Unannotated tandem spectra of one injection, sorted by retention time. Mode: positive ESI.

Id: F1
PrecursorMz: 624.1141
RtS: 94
peak_mz: [477.9901,540.0060,558.0162,622.0287]
y: [39,105,38,999]

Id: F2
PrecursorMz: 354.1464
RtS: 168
peak_mz: [136.0761,150.0545,163.0856,266.0652,277.0995,293.0883,310.1488,321.0884,322.0916,339.1014,340.0987]
y: [66,74,55,62,60,68,40,999,123,483,91]

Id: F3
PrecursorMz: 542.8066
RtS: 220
peak_mz: [89.0613,110.0749,133.0894,173.0793,177.1152,349.1846,393.2076,437.2349]
y: [570,470,576,682,529,981,999,546]

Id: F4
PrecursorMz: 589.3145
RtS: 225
peak_mz: [87.0440,89.0609,111.0462,133.0860,137.0674,207.0566,217.1041,229.1269,261.1311,283.1729,305.1623,349.1808,393.2109,437.2328,481.2578,482.2580,555.1079,556.1236,558.0161,564.2972,573.1238,586.3040,586.8055,587.3019,587.8088,589.3117]
y: [15,29,13,35,17,14,12,15,25,11,20,35,34,25,11,11,27,15,25,17,44,360,252,88,42,999]

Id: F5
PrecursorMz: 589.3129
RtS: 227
peak_mz: [87.0446,89.0625,99.0440,113.0599,120.0825,133.0865,177.1106,180.1057,188.1107,317.1183,437.2365,555.1097,558.0090,573.1252,586.3018,586.8063,587.3083,587.8068,589.3121]
y: [24,85,22,24,30,100,33,24,24,25,26,22,43,51,306,136,126,32,999]

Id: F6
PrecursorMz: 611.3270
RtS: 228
peak_mz: [89.0605,133.0876,137.0638,177.1116,243.1236,287.1489,305.1599,349.1861,393.2120,437.2311,481.2630,608.3149,608.8189,609.3208,609.8250,611.3268]
y: [30,68,13,25,20,19,18,24,22,23,18,313,162,80,20,999]

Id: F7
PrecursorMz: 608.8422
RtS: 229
peak_mz: [89.0612,133.0866,155.0724,177.1143,180.1011,305.1635,349.1805,463.2550,481.2678]
y: [336,999,226,222,178,242,249,148,284]

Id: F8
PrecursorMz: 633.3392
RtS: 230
peak_mz: [89.0611,111.0470,133.0863,173.0778,177.1133,243.1263,261.1383,287.1434,305.1570,311.0782,349.1837,393.2129,437.2343,478.1908,481.2613,482.2593,547.2802,608.8194,630.3301,630.8314,631.3314,631.8266,633.3385]
y: [18,12,37,13,14,15,10,12,22,11,18,25,30,10,25,11,15,13,271,150,95,20,999]

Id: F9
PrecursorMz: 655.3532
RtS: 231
peak_mz: [89.0593,133.0879,137.0631,177.1148,287.1519,305.1594,393.2105,437.2410,481.2622,525.2958,652.3426,652.8448,653.3409,655.3524]
y: [51,71,29,64,28,41,38,36,34,26,230,185,85,999]

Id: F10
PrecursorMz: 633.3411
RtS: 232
peak_mz: [89.0608,133.0865,155.0735,177.1123,180.1047,301.1527,305.1616,437.2340,630.3286,630.8314,631.3329,633.3387]
y: [114,189,32,77,53,29,28,56,252,156,79,999]

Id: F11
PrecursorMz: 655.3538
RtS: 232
peak_mz: [87.0439,89.0607,133.0866,166.0894,177.1124,217.1064,261.1316,303.1371,305.1609,341.1492,342.1461,349.1873,393.2138,437.2372,438.2386,481.2656,525.2800,652.3422,652.8480,652.9170,653.3457,653.8530,655.3525]
y: [12,33,43,12,18,12,11,11,22,92,17,15,32,33,16,14,13,246,153,14,86,43,999]

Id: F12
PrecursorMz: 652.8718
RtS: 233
peak_mz: [89.0609,133.0878,173.1297,175.0991,177.1119,180.1045,233.1665,341.1473,349.1838,437.2393,481.2679,525.2960]
y: [277,999,194,150,249,215,152,397,203,331,270,169]

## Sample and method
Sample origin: Homo sapiens
Mass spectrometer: impact
Material: feces
Treatment: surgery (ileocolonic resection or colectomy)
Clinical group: Crohn's disease
Title: SEED Grants - IBD Fecal
Keywords: GNPS, IBD, Fecal, Metabolomics
